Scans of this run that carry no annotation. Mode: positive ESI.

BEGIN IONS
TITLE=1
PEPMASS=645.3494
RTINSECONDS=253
180.1006 100
305.1837 13
645.3508 12
642.3123 12
181.1051 11
627.3491 7
643.3384 6
306.1841 5
527.3241 5
217.1340 5
625.3039 5
502.2546 5
302.1579 4
430.1652 4
301.1539 3
550.3479 3
329.1439 3
181.0853 3
319.1884 3
126.0917 3
338.2193 3
293.1941 3
310.1168 3
643.2610 3
384.2314 3
588.1331 3
182.0949 3
361.7249 3
429.1651 3
582.0532 3
624.3069 3
214.1368 2
427.0291 2
460.2543 2
89.0561 2
349.1668 2
END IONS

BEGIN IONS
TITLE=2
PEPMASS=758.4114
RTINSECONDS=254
758.4111 100
150.0935 17
275.1772 14
345.1779 14
756.4071 14
595.3535 13
470.2644 12
615.3195 9
344.1731 8
740.3890 8
120.0749 7
376.1807 7
428.1929 7
277.1395 6
192.1160 6
180.1012 6
126.0935 6
602.3625 6
715.4239 6
450.2207 5
422.2333 5
663.7424 5
542.1963 5
229.0594 5
306.6779 5
448.8581 5
415.2740 5
463.2541 5
533.6268 5
155.1117 4
441.2064 4
495.2842 4
517.1564 4
755.5099 4
169.1050 4
171.1240 4
END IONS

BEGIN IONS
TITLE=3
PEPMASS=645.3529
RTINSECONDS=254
180.1011 100
181.1015 30
305.1833 22
429.1660 21
645.3489 21
435.2106 19
338.2049 17
347.0927 16
642.3159 16
432.1867 14
430.1726 13
643.3370 11
163.0855 11
163.1452 10
516.2465 10
133.0887 9
625.3220 9
628.3489 9
311.1388 8
342.2256 8
149.1348 8
150.0936 8
310.1438 8
192.0338 7
376.1773 7
166.0831 7
306.1890 7
525.0312 7
393.2294 6
496.7104 6
221.1422 6
403.2398 6
574.3662 6
584.0126 6
194.1158 6
299.1079 6
END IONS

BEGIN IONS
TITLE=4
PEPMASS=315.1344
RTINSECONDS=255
315.1374 100
159.0927 13
254.1379 13
247.1831 12
228.1016 11
177.0737 11
210.7736 10
305.1787 10
184.1276 10
230.0661 10
129.1014 9
169.0593 9
161.0820 9
273.1180 9
196.0734 9
200.0993 9
161.1339 8
198.1207 8
227.1021 8
100.0350 7
255.1099 7
269.1343 7
267.2410 7
143.0683 7
232.0967 7
246.1277 7
245.1346 7
255.0795 7
269.0939 7
91.0546 6
133.0865 6
185.1243 6
197.1089 6
216.1198 6
249.1608 6
229.1014 6
END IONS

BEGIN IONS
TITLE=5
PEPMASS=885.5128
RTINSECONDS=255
885.5142 100
635.3425 36
343.1650 24
760.4307 22
883.4857 20
883.5244 15
761.4279 11
517.3128 9
636.3419 9
436.2341 8
275.1986 8
682.1829 7
419.1846 6
665.0622 6
868.5110 6
467.0191 6
261.1637 6
497.5875 6
633.3269 6
225.1388 6
269.1363 6
709.1013 6
263.1671 5
549.9656 5
865.4387 5
326.1953 5
365.2181 5
378.2184 5
379.2170 5
527.2222 5
592.1245 5
686.2666 5
412.1611 5
503.3149 5
546.1780 5
139.1109 5
END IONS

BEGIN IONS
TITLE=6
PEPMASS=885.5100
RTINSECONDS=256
885.5149 100
760.4293 30
635.3457 23
883.5018 21
343.1654 21
636.3415 7
761.4376 7
510.2598 7
121.0622 7
468.2432 7
509.2491 7
377.2103 6
177.0922 5
316.1820 5
119.0866 4
643.4109 4
480.6598 4
759.4244 4
167.1092 4
381.1972 4
413.1209 4
436.2175 4
406.1503 3
642.4052 3
762.4269 3
297.1895 3
412.1195 3
883.9665 3
345.1819 3
501.2827 3
471.1439 3
575.6932 3
622.2598 3
703.6703 3
299.1992 3
263.1155 3
END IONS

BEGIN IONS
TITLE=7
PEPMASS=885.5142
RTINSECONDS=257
885.5146 100
635.3400 26
343.1639 19
883.4974 16
760.4330 14
510.2589 13
761.4370 9
636.3394 8
344.1731 8
762.4352 5
511.2561 5
503.3002 5
883.4308 5
345.1725 5
377.2116 4
436.2245 4
759.4312 4
263.1020 4
337.2403 4
873.3845 4
268.1035 3
468.2472 3
637.3445 3
131.0866 3
366.1375 3
427.2674 3
452.1310 3
633.3227 3
143.0799 3
390.1556 3
473.2086 3
591.3140 3
309.2701 3
509.2529 3
568.9824 3
667.1281 3
END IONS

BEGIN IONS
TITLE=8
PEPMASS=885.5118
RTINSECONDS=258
885.5188 100
635.3420 30
343.1622 21
760.4249 21
883.5024 20
761.4299 16
636.3528 10
344.1639 9
510.2705 8
508.2448 8
268.1052 6
468.2516 6
634.3286 6
150.0890 5
762.4547 4
141.1002 4
736.5659 4
502.2935 4
193.1182 4
882.4735 4
219.1146 4
376.2057 4
331.0074 4
436.2171 4
438.2367 4
509.2625 4
561.3096 4
100.0461 4
270.1329 3
504.2626 3
377.2080 3
579.2696 3
296.1034 3
315.1674 3
759.4111 3
222.1191 3
END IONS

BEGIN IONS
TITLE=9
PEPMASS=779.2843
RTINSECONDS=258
268.1075 100
390.1437 56
135.0437 25
169.0742 19
269.1071 16
240.1153 11
391.1600 10
263.0978 10
203.1221 8
205.0960 7
275.0903 7
335.2048 7
270.1161 6
660.1421 6
233.0862 6
302.0826 6
648.2435 6
307.1138 6
608.9233 6
224.0871 5
134.0629 5
399.2541 5
777.4453 5
409.1718 5
460.2238 5
492.3650 5
274.0813 5
753.8079 5
195.1027 4
198.1136 4
263.1541 4
475.1756 4
593.3534 4
185.1146 4
339.1350 4
349.1811 4
END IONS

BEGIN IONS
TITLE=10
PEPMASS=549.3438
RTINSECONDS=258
300.1822 100
549.3411 71
299.1745 52
301.1894 24
425.2677 10
426.2704 10
547.3204 8
225.1461 7
226.1457 5
424.2672 5
547.3658 5
285.1603 5
271.1445 4
212.9953 4
154.0791 3
360.0850 3
168.1149 3
302.2000 3
300.1232 3
302.1634 3
190.0954 3
269.1260 3
400.2897 3
534.3364 3
221.1384 3
470.5609 3
427.2685 3
531.1072 3
259.1681 3
503.2632 3
546.9865 3
198.1071 2
228.1630 2
299.2413 2
409.2457 2
458.5386 2
END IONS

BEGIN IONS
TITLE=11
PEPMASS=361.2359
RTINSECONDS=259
361.2379 100
109.0653 15
173.1312 12
343.2281 11
203.1368 10
292.1570 9
229.1188 8
308.2655 8
175.1574 7
324.2170 7
97.0621 6
126.0961 6
200.1510 6
109.1010 6
325.2111 6
327.2319 6
180.0996 6
273.2236 6
300.1615 6
125.0369 5
184.1112 5
313.1773 5
314.8734 5
123.0778 5
263.0938 5
159.1187 5
161.0983 5
181.0971 5
234.0583 5
270.1652 5
299.1486 5
135.1191 5
326.2097 5
332.7064 5
357.2347 5
269.1886 5
END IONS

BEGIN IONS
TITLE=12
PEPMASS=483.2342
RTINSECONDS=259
426.3004 100
269.1918 47
483.2331 38
408.2897 37
379.2632 32
468.3102 17
409.2937 10
427.3044 9
481.2591 8
175.1105 8
149.1309 7
159.0786 7
178.1221 6
270.1928 6
426.2180 6
173.0953 5
121.0631 5
165.0885 5
391.2609 5
135.0800 5
439.2765 4
175.1465 4
161.0988 4
179.1296 4
133.0634 4
380.2650 4
122.0945 3
161.1302 3
149.0912 3
328.2469 3
187.1125 3
124.0916 3
115.0545 3
193.1440 3
382.2543 3
404.7333 3
END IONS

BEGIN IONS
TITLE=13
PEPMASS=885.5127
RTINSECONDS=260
885.5085 100
760.4267 25
343.1641 24
635.3429 23
883.4874 18
344.1673 11
510.2529 9
633.3191 8
761.4274 8
636.3538 8
468.2501 7
509.2491 5
194.0782 5
561.3038 5
511.2641 5
637.3472 4
508.2398 4
883.4356 4
469.2565 3
720.7842 3
376.2007 3
426.3030 3
768.0536 3
135.0809 3
327.1982 3
759.3952 3
634.3245 3
347.2286 3
517.6216 3
535.2875 3
265.7426 3
882.4201 3
187.0710 3
695.3734 3
393.2204 3
447.1196 3
END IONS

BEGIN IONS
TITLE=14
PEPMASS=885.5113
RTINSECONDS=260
885.5163 100
760.4351 33
343.1667 28
761.4288 16
883.5036 15
636.3515 12
635.3469 12
510.2610 9
377.2035 8
468.2533 6
762.4260 6
344.1615 5
83.0482 5
799.4424 5
325.1492 4
429.2381 4
450.2397 4
507.3195 4
729.7465 4
511.2509 4
837.6589 4
491.2275 4
86.0978 4
282.1635 4
195.1023 3
150.0978 3
353.1916 3
810.1202 3
540.9943 3
688.3795 3
284.1612 3
211.1202 3
713.3665 3
215.1494 3
240.1631 3
254.1699 3
END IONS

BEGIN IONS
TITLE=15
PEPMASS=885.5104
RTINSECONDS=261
885.5162 100
343.1632 21
760.4347 19
635.3577 16
883.4922 12
509.2565 10
344.1726 8
636.3436 6
468.2545 5
761.4437 5
637.3438 4
377.2058 4
642.4022 4
743.4158 4
759.4207 4
754.0344 4
475.2262 4
431.9190 3
686.3925 3
127.0840 3
763.4432 3
310.1761 3
347.2118 3
470.1426 3
540.1924 3
169.0865 3
508.2403 3
605.2719 3
569.3190 3
177.0695 3
510.2558 3
785.7913 3
117.0652 3
786.7470 3
93.0756 3
107.0837 3
END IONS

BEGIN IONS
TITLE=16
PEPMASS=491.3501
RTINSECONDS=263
430.3320 100
491.3552 62
273.2188 49
431.3326 33
412.3237 30
161.1325 26
383.2950 25
472.3417 18
255.2114 14
413.3220 11
428.3020 8
432.3381 8
488.3269 8
121.0670 7
165.0896 7
122.0929 6
178.1276 6
384.2917 6
429.3140 6
256.2142 6
149.1323 6
274.2289 6
179.1065 5
385.3040 5
133.0979 5
257.2248 5
147.1175 4
175.1475 4
271.1992 4
135.0743 4
394.3157 4
128.0692 4
488.2943 4
86.0573 3
227.1777 3
395.3047 3
END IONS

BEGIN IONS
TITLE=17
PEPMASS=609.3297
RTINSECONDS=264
609.3303 100
484.2450 86
331.1671 55
485.2478 48
317.1493 27
590.3314 22
221.0922 19
591.3344 15
607.3665 15
271.1397 14
301.1535 12
465.2516 11
531.8608 11
484.1797 10
133.0856 10
530.3054 10
607.2780 10
422.2596 9
456.2688 9
177.0450 9
606.4150 9
592.3270 8
147.1207 8
405.2286 8
573.3152 8
306.1818 8
486.2559 8
503.3071 8
270.8117 7
422.2266 7
269.1231 7
126.0898 7
407.2421 7
325.1543 7
178.0843 6
318.1605 6
END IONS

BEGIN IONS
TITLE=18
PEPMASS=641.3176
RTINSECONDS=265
516.2336 100
641.3199 48
301.1543 48
517.2368 33
429.1667 32
431.1816 21
302.1605 13
329.1483 9
273.1608 8
257.1280 8
328.1425 7
303.1366 7
243.1527 6
430.1704 6
285.1261 5
229.1324 5
271.1421 5
432.1798 5
241.1320 5
258.1299 5
269.1354 4
623.3031 4
227.1169 4
259.1405 4
413.1686 4
401.1761 4
518.2499 4
257.1615 4
519.2436 3
213.1495 3
330.1501 3
371.1602 3
275.1427 3
639.3001 3
411.1596 3
313.1511 3
END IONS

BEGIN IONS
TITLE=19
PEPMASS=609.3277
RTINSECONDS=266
484.2437 100
609.3326 99
317.1477 40
331.1663 28
485.2406 25
332.1721 20
591.3178 14
318.1550 13
465.2504 12
221.0918 11
291.1748 11
466.2443 10
590.3444 10
572.3285 9
573.3139 8
197.1102 8
271.1431 8
280.1453 7
322.1668 7
606.3169 7
604.8180 7
294.1612 6
563.5638 6
126.0899 6
164.0762 6
406.2370 6
289.1463 6
607.2927 6
480.2323 5
319.1624 5
137.0973 5
405.2307 5
467.2530 5
279.1038 5
209.1049 5
456.2357 5
END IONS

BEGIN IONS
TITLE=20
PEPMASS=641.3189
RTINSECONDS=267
516.2353 100
641.3215 61
301.1547 43
517.2391 42
429.1631 39
328.1415 20
302.1600 18
430.1657 14
273.1596 14
431.1780 13
329.1497 12
518.2274 10
257.1259 8
269.1290 7
229.1316 6
303.1324 6
259.1409 6
413.1719 6
380.2427 5
286.1324 5
520.2302 5
255.1552 5
287.1377 5
353.1544 5
243.1145 4
260.1296 4
432.1794 4
117.9998 4
447.1729 4
638.3143 4
224.0875 4
190.1244 4
299.1385 4
401.1564 4
214.1146 4
258.1322 4
END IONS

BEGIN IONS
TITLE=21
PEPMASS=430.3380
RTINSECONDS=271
412.3207 100
392.3194 33
357.2775 26
161.1326 18
413.3280 17
374.3060 15
247.1690 12
175.1471 10
428.3199 10
201.1283 9
410.3304 9
265.1908 9
193.1279 8
274.2216 8
275.1616 7
314.2330 7
269.1858 6
174.1397 6
143.0105 6
199.0286 6
427.3008 6
119.0886 5
273.2161 5
133.0631 5
151.0658 5
207.1450 5
258.2138 5
328.3371 5
173.1259 5
219.1110 5
109.0667 5
213.1628 5
236.1393 5
386.2097 5
84.9581 4
124.1073 4
END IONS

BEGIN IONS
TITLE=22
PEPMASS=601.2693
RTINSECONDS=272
299.1400 100
300.1471 42
301.1165 14
303.1276 13
265.1626 13
286.1329 11
601.2762 11
515.5895 11
243.1077 10
599.2966 10
255.1549 9
271.1502 9
177.1137 9
309.1933 9
466.1385 9
546.5029 9
192.0939 8
254.1402 8
369.2194 8
210.0765 8
415.2612 8
250.8199 8
285.1230 8
373.0486 8
549.2585 8
586.3221 8
211.1344 8
261.0704 8
554.5892 8
599.3400 8
139.1006 8
384.1043 8
126.0912 7
124.0829 7
168.0633 7
212.1102 7
END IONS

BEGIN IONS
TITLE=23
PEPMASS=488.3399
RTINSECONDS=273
486.3216 100
488.3362 62
426.2998 55
428.3149 28
269.1901 18
408.2907 16
427.3022 13
271.2038 10
468.3112 10
379.2642 10
410.3019 9
161.1317 8
149.1305 6
470.3208 5
429.3174 5
409.2903 5
121.0630 4
270.1901 4
381.2768 4
272.2095 3
161.0968 3
430.3261 3
380.2645 3
469.3143 3
382.2812 3
147.0802 3
175.1132 2
179.1092 2
165.0909 2
411.3014 2
135.0805 2
253.1941 2
166.0964 2
156.0992 2
173.0939 2
471.3284 2
END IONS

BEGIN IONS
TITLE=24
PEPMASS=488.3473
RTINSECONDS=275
428.3164 100
271.2046 53
410.3040 33
161.1326 22
470.3233 21
486.3215 21
381.2771 18
429.3209 17
272.2081 13
161.1009 9
135.0800 8
382.2859 8
149.1299 7
426.3032 6
471.3239 6
253.1923 5
147.0840 5
269.1876 4
81.0321 4
379.2599 4
393.3047 4
394.2753 4
162.1360 4
409.2982 4
149.0945 3
412.2872 3
213.1609 3
413.1709 3
178.1247 3
399.2988 3
425.3397 3
341.2496 3
453.3246 3
173.0957 3
355.2614 3
215.1414 3
END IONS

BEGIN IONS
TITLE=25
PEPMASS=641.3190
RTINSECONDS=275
641.3199 100
516.2321 99
301.1524 41
429.1665 36
517.2374 26
273.1600 17
431.1825 14
303.1326 11
329.1494 11
518.2448 10
302.1628 9
430.1754 9
257.1299 9
328.1462 6
432.1909 4
188.1056 4
285.1194 4
327.1396 4
299.1457 4
639.2939 3
245.1615 3
638.7089 3
639.4071 3
353.1394 3
499.2312 3
624.2936 3
147.1139 3
193.1248 3
383.1557 3
284.1677 3
372.1589 3
162.0900 3
208.1077 3
385.1736 3
595.0541 3
637.7585 3
END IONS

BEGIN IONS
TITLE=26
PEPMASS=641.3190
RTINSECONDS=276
516.2349 100
641.3157 93
429.1631 49
517.2378 48
301.1516 44
431.1709 24
430.1657 23
302.1567 22
639.2980 18
257.1310 16
303.1311 16
285.1300 13
516.1658 13
432.1815 11
518.2485 10
240.0965 9
242.1400 9
623.3464 9
271.1526 8
194.0739 8
286.1257 8
192.1032 8
227.1143 8
229.1329 8
329.1459 8
219.1173 7
299.1376 7
356.1897 7
215.0947 7
288.1517 7
620.2936 7
185.1079 6
328.1445 6
313.0745 6
383.1507 6
211.1181 6
END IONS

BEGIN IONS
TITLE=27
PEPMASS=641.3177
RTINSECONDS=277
516.2355 100
641.3176 84
301.1535 42
517.2367 33
429.1646 23
431.1794 16
328.1400 12
302.1555 11
329.1513 10
257.1281 7
303.1302 7
430.1678 6
401.1655 6
623.3051 5
518.2308 4
432.1873 4
243.1459 4
413.1743 4
273.1575 4
371.1602 4
414.1747 4
285.1193 4
269.1278 3
639.3054 3
383.1516 3
480.2171 3
286.1188 3
271.1044 3
288.1487 3
516.1467 3
229.1360 3
303.1651 3
402.6909 3
122.8384 3
258.1408 2
416.2211 2
END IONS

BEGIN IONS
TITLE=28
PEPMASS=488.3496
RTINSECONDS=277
428.3168 100
271.2047 42
429.3220 27
161.1308 21
411.3046 20
410.3056 19
381.2785 19
470.3279 16
272.2089 14
121.0650 9
426.3016 7
269.1881 7
382.2810 6
412.3201 5
231.1716 5
471.3280 4
430.3293 4
147.0782 4
469.2906 4
178.1266 3
392.3076 3
260.0930 3
133.0970 3
145.0984 3
472.3372 3
187.1517 3
201.1637 3
486.3120 3
468.3153 3
161.0944 3
110.0592 3
165.0975 3
167.1466 3
323.1051 3
175.1465 2
486.7098 2
END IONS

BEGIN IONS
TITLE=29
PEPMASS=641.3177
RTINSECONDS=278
641.3201 100
516.2342 86
301.1532 57
429.1638 28
517.2376 18
431.1777 17
302.1571 13
328.1399 12
430.1800 7
257.1261 7
413.1717 6
639.3002 6
303.1385 6
329.1480 5
229.1315 5
288.1461 4
624.2986 4
355.1728 4
289.1534 4
242.1415 3
227.1182 3
303.1709 3
392.3174 3
432.1841 3
516.1550 3
285.1253 3
383.1624 3
401.1678 3
253.1365 3
259.1468 3
331.1717 3
518.2377 3
257.1663 3
126.0897 3
271.1386 3
371.1693 3
END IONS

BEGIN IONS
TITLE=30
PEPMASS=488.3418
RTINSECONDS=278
488.3360 100
428.3154 55
271.2059 26
161.1333 19
429.3164 19
410.3033 13
381.2797 12
470.3258 8
272.2115 6
382.2845 5
411.3038 5
179.1070 4
392.3035 4
121.0650 4
161.0972 4
426.3026 3
203.1402 3
198.1119 3
412.3145 3
156.0964 3
149.1315 3
231.1777 3
162.1381 2
253.1982 2
165.0939 2
399.2945 2
380.2642 2
486.3256 2
413.2645 2
430.3280 2
150.1392 2
147.1190 2
135.1174 2
375.2701 2
175.1125 2
472.3391 2
END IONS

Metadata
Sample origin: Homo sapiens
Acquired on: maXis impact HD
Study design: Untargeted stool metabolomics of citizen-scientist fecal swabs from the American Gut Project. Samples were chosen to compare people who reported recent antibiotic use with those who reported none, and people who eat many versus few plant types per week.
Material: stool (fecal swab)
Method: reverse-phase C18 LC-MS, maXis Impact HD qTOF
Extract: 90% ethanol-water
Data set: American Gut Phase 1 - Metabolomics
